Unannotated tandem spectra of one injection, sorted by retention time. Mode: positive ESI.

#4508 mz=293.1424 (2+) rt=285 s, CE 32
67.936[72]
70.065[182]
83.061[112]
84.045[298]
110.071[829]
115.446[63]
120.081[1000]
155.578[63]
166.061[94]
186.092[159]
204.944[69]
207.126[152]
213.097[633]
223.084[202]
230.129[224]
231.112[900]
232.114[87]
232.623[542]
233.128[107]
235.118[341]
246.618[157]
258.125[170]
264.962[73]
284.137[576]
284.641[157]
310.150[413]
311.143[96]
420.623[86]

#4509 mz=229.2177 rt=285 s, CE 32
69.070[28]
70.065[81]
86.097[583]
116.071[1000]

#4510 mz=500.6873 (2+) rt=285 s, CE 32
70.065[51]
72.081[108]
84.044[102]
84.081[94]
101.071[30]
102.055[62]
110.071[102]
129.102[110]
136.086[21]
141.065[71]
159.077[94]
164.083[23]
187.072[65]
273.119[1000]
311.080[20]
384.650[34]
406.148[21]
433.145[23]
442.150[54]
451.151[37]
491.682[48]
492.177[21]
500.689[111]

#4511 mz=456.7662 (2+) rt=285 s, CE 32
84.081[264]
86.096[299]
87.056[84]
88.040[85]
110.071[473]
113.071[55]
116.071[280]
129.103[330]
130.086[103]
141.066[111]
147.113[105]
158.093[301]
186.087[210]
229.155[471]
248.156[92]
251.150[65]
266.161[101]
299.171[62]
349.207[74]
364.227[70]
399.744[54]
404.740[64]
447.759[111]
448.254[189]
456.767[1000]
477.305[62]
614.363[124]
727.446[55]

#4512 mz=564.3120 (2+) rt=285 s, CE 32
84.045[142]
84.081[277]
86.096[210]
101.071[78]
106.050[96]
110.072[565]
129.103[521]
130.049[88]
141.066[49]
147.076[109]
158.092[105]
185.093[46]
186.088[118]
199.072[45]
217.083[52]
234.112[75]
260.124[127]
266.163[54]
299.174[58]
471.777[43]
555.297[46]
555.787[108]
556.306[44]
564.312[1000]
678.998[50]
692.401[51]
779.386[52]
867.483[61]

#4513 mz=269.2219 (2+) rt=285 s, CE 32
58.066[225]
81.070[428]
84.080[304]
98.096[60]
99.081[341]
112.112[484]
129.139[99]
182.058[254]
202.669[94]
210.053[590]
211.182[90]
214.169[88]
221.153[77]
242.695[58]
251.137[176]
251.198[84]
251.705[224]
252.208[88]
260.216[197]
260.710[644]
261.213[208]
269.222[1000]
302.780[65]
391.298[68]
409.311[120]
420.343[54]
421.352[115]
480.394[72]

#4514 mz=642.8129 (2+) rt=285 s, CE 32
110.071[499]
127.087[79]
129.102[45]
141.102[95]
169.098[105]
186.124[522]
201.124[41]
214.119[203]
225.099[41]
229.116[52]
313.187[47]
330.144[39]
536.261[53]
546.781[83]
547.282[46]
571.615[32]
590.294[94]
590.792[67]
625.298[32]
633.811[134]
634.303[108]
642.814[1000]
843.385[53]
955.474[82]
972.440[95]
973.432[32]
1071.506[150]
1072.489[65]

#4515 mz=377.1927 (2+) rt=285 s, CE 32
70.029[227]
84.045[639]
84.081[556]
86.096[400]
87.101[131]
88.040[342]
96.874[149]
101.071[211]
102.055[197]
110.072[327]
129.103[578]
130.049[1000]
132.103[380]
133.105[297]
136.076[757]
147.077[870]
157.896[141]
201.123[173]
202.127[460]
213.096[218]
226.122[299]
245.079[308]
246.082[519]
247.130[446]
248.131[911]
439.624[162]
737.497[151]

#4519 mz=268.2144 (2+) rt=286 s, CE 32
58.065[116]
72.081[47]
74.337[45]
81.070[401]
84.044[61]
84.080[195]
98.096[127]
99.081[332]
110.071[75]
112.112[324]
121.086[49]
124.797[52]
129.139[99]
136.062[115]
182.058[521]
191.786[50]
201.659[161]
202.161[65]
210.052[1000]
210.173[220]
237.670[46]
250.696[76]
259.208[131]
259.702[95]
268.212[428]
291.205[107]
419.339[108]
420.321[65]

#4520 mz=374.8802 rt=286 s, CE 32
84.081[602]
86.096[725]
110.072[1000]
129.103[587]
147.076[710]
162.093[340]
198.113[790]
201.125[534]

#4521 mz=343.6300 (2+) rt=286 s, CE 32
70.029[254]
70.065[174]
84.081[311]
87.056[502]
88.039[274]
99.008[151]
110.071[1000]
130.066[651]
156.077[192]
159.092[373]
170.059[169]
185.055[205]
190.062[138]
201.124[333]
207.124[159]
225.097[148]
236.068[169]
253.093[297]
283.600[205]
295.675[153]
305.599[587]
308.147[200]
312.115[148]
322.492[191]
322.825[165]
328.495[311]
328.828[191]
457.183[238]

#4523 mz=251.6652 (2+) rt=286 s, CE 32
84.044[37]
84.081[82]
86.097[217]
129.067[24]
129.103[39]
130.086[121]
138.053[1000]
139.055[46]
147.113[113]
154.084[491]
154.113[24]
155.087[37]
197.127[60]
260.197[23]

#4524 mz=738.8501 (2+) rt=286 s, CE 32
102.055[58]
110.072[23]
129.102[101]
130.050[25]
216.098[26]
226.120[30]
239.150[29]
240.136[33]
241.082[51]
259.092[31]
272.124[25]
355.163[65]
477.241[47]
552.291[78]
552.800[24]
576.312[77]
609.810[88]
610.305[39]
665.324[42]
674.328[198]
674.827[87]
691.336[78]
729.849[167]
730.337[81]
738.853[1000]
819.428[59]
947.495[43]
1218.606[25]

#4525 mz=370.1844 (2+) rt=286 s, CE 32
52.403[69]
70.065[122]
84.045[85]
84.081[193]
86.096[1000]
110.071[442]
119.003[83]
129.103[721]
135.117[118]
136.078[179]
147.117[167]
148.845[96]
161.131[99]
172.638[85]
186.124[165]
243.146[133]
251.102[81]
302.805[185]
347.209[100]
348.192[175]
370.181[135]
626.278[209]

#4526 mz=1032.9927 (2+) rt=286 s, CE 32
167.092[13]
173.128[26]
183.113[29]
195.087[33]
201.123[32]
226.122[15]
296.200[15]
314.141[15]
428.177[33]
736.369[14]
758.350[22]
814.869[20]
815.367[16]
823.870[15]
867.876[15]
876.385[99]
876.882[51]
914.941[16]
930.449[16]
932.925[16]
980.459[21]
980.962[14]
1023.973[32]
1024.473[39]
1032.980[1000]
1067.503[18]
1751.730[26]
1752.762[13]

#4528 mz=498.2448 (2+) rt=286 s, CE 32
70.065[449]
72.081[592]
84.045[545]
84.081[390]
86.097[1000]
101.072[131]
102.055[195]
110.071[665]
129.102[637]
136.078[142]
140.071[193]
141.068[116]
157.098[246]
173.129[131]
183.079[155]
183.113[264]
184.108[119]
185.092[332]
201.084[120]
201.124[259]
247.092[220]
296.196[469]
298.178[221]
367.199[152]
477.242[271]
480.283[143]
609.804[332]
610.303[195]

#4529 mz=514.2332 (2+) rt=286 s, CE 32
72.081[571]
84.044[278]
84.081[413]
86.097[415]
101.072[147]
110.072[1000]
129.102[408]
157.100[89]
173.127[94]
183.113[93]
190.063[92]
197.129[219]
198.133[106]
201.125[144]
207.126[246]
236.069[206]
302.802[87]
421.719[171]
461.705[126]
462.240[107]
492.237[938]
492.739[409]
579.927[229]
585.281[95]
585.604[161]
585.934[258]
590.335[112]
705.375[102]

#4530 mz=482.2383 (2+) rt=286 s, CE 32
83.061[60]
84.045[210]
84.081[423]
88.040[162]
101.071[67]
102.056[54]
104.053[68]
106.050[61]
110.071[1000]
111.076[87]
129.102[365]
133.060[128]
167.093[54]
181.062[53]
195.087[141]
225.103[74]
226.119[54]
437.538[65]
473.232[51]
473.730[48]
475.553[48]
475.877[55]
476.544[48]
476.872[52]
477.738[113]
477.989[70]
478.236[61]
482.238[323]

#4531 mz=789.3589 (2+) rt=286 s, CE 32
110.071[1000]
129.102[531]
211.128[100]
216.097[271]
240.133[107]
253.093[254]
674.832[185]
675.300[135]
771.384[135]
780.344[217]
780.850[227]
781.353[159]
784.887[251]
943.508[143]
1096.530[139]
1211.585[134]

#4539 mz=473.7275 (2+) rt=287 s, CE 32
72.081[643]
84.044[341]
84.080[273]
88.040[109]
101.071[117]
102.055[368]
110.071[136]
118.086[222]
124.040[190]
129.102[799]
141.066[689]
159.076[1000]
187.071[732]
226.116[189]
239.149[220]
240.134[219]
244.129[151]
272.124[190]
302.098[136]
302.808[134]
355.157[108]
361.205[232]
380.696[174]
415.183[109]
465.229[134]
489.263[194]
760.373[325]
761.374[112]

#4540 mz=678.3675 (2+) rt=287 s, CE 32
110.071[585]
120.790[65]
129.102[211]
195.087[94]
201.124[146]
223.877[71]
360.904[80]
478.692[79]
678.365[1000]

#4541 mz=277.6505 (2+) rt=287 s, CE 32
56.050[39]
70.065[41]
74.060[256]
84.045[85]
86.096[95]
110.071[233]
116.071[95]
118.086[36]
120.061[27]
120.081[1000]
121.084[80]
129.102[31]
161.092[50]
185.106[39]
205.988[23]
218.081[31]
218.869[41]
231.112[123]
234.120[20]
235.120[41]
235.169[37]
251.151[59]
253.127[30]
259.113[43]
320.167[30]
338.180[71]
453.243[74]

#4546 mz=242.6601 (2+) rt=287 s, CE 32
70.065[29]
84.045[131]
84.081[573]
86.096[1000]
87.100[28]
100.021[35]
104.107[61]
129.067[101]
129.102[159]
130.087[638]
147.113[496]
156.047[97]
183.912[275]
184.914[43]
193.132[43]
196.060[45]
196.921[35]
197.079[28]
197.128[264]
198.131[28]
201.923[85]
215.140[32]
227.939[104]
229.004[73]
229.918[27]
260.197[56]
274.188[31]
373.257[44]

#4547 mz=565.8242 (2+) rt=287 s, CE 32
84.045[43]
84.081[322]
86.097[282]
110.072[43]
129.102[1000]
130.050[66]
130.106[40]
147.077[110]
185.165[48]
186.124[175]
215.139[108]
234.108[118]
240.134[122]
243.134[79]
297.156[39]
371.229[63]
419.224[104]
444.761[158]
445.261[73]
466.304[38]
484.314[90]
509.286[37]
548.269[105]
565.825[881]
583.385[37]
647.337[132]
760.421[87]
888.517[41]

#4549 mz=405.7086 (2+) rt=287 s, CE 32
84.081[306]
86.096[474]
87.055[192]
95.060[113]
101.071[68]
110.071[492]
112.112[105]
129.102[378]
132.103[69]
136.087[414]
156.077[132]
164.082[248]
212.093[71]
227.139[219]
229.117[62]
292.140[184]
309.162[64]
309.654[144]
318.168[101]
318.660[109]
327.172[212]
361.207[93]
375.200[150]
383.714[1000]
384.215[335]
393.185[73]
455.252[63]
521.281[95]

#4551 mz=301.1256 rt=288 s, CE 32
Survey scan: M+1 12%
283.047[15]
285.027[8]
301.126[1000]

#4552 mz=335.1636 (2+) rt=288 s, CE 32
60.045[132]
70.065[393]
72.045[236]
74.060[442]
86.097[264]
110.071[1000]
118.050[404]
130.064[95]
141.068[169]
142.049[93]
160.061[116]
166.062[132]
187.074[147]
187.107[763]
205.083[334]
223.157[97]
235.117[105]
251.150[501]
262.644[97]
273.712[88]
295.940[88]
306.151[142]
320.173[111]
321.053[229]
324.170[232]
338.184[194]
437.249[174]
524.283[109]

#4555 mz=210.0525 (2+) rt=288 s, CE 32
86.962[59]
105.935[88]
140.352[65]
149.961[169]
179.041[73]
182.058[1000]
183.913[110]
188.046[151]
192.103[98]
197.054[104]
302.814[73]

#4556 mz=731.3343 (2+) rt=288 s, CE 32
101.071[55]
110.072[533]
129.102[166]
131.295[41]
147.077[56]
180.235[46]
209.055[50]
216.192[60]
234.109[80]
273.132[130]
301.130[183]
302.814[53]
419.573[49]
602.227[61]
614.777[67]
731.338[1000]
1064.037[54]

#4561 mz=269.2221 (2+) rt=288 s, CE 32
182.058[499]
210.053[1000]
211.055[23]

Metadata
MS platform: Thermo Q Exactive HF-X Orbitrap
Run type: pooled QC
Run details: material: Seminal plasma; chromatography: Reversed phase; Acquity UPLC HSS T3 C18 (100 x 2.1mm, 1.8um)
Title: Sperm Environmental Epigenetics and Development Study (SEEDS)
